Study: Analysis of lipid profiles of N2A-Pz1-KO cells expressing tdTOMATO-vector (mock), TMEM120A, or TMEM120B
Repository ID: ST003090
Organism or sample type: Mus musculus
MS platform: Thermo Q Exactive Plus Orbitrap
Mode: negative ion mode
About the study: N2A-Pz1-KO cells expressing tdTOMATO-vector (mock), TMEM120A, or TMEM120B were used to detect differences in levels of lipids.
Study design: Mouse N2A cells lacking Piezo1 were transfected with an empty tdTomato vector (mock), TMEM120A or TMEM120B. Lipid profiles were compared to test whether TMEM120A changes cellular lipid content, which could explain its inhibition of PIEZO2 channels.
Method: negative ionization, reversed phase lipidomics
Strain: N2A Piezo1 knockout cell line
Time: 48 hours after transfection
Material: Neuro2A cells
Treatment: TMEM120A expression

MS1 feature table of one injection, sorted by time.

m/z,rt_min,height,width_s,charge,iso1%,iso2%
746.465,11.04,1.1e5,6,-,-,-
211.134,11.04,8.9e4,13,-,-,-
494.333,11.04,8.9e4,4,-,-,-
653.455,11.04,8.7e4,9,-,-,-
451.319,11.04,7.6e4,6,-,-,-
368.249,11.04,7.4e4,4,-,-,-
306.242,11.04,7.2e4,5,-,-,-
386.266,11.04,6.8e4,6,-,-,-
477.370,11.04,6.2e4,9,-,-,-
474.309,11.04,5.7e4,4,-,-,-
423.384,11.04,1.1e5,11,-,-,-
433.243,11.04,1.1e5,9,-,-,-
827.466,11.04,1.0e5,10,-,-,-
413.249,11.04,9.7e4,10,-,-,-
711.579,11.04,9.2e4,8,-,-,-
365.206,11.04,9.0e4,7,-,-,-
229.969,11.04,6.5e4,5,-,-,-
463.285,11.04,6.1e4,10,-,-,-
629.455,11.05,3.9e5,7,1,44,-
365.250,11.05,3.9e5,11,1,24,-
582.458,11.05,3.6e5,9,-,-,-
687.459,11.05,2.6e5,10,-,-,-
492.362,11.05,2.4e5,10,-,-,-
403.264,11.05,1.4e5,9,-,-,-
549.241,11.05,1.2e5,9,-,-,-
399.273,11.05,1.0e5,13,-,-,-
427.304,11.05,1.0e5,11,-,-,-
339.188,11.05,9.1e4,8,-,-,-
695.584,11.05,8.4e4,5,-,-,-
635.291,11.05,7.9e4,9,-,-,-
521.344,11.05,6.9e4,6,-,-,-
445.224,11.05,6.7e4,7,-,-,-
446.331,11.05,5.6e4,11,-,-,-
225.150,11.05,5.6e4,10,-,-,-
283.235,11.05,5.6e4,5,-,-,-
339.254,11.06,2.8e5,10,-,-,-
377.210,11.06,1.3e5,10,-,-,-
473.306,11.06,1.2e5,6,-,-,-
446.213,11.06,1.2e5,7,-,-,-
381.245,11.06,6.9e4,8,-,-,-
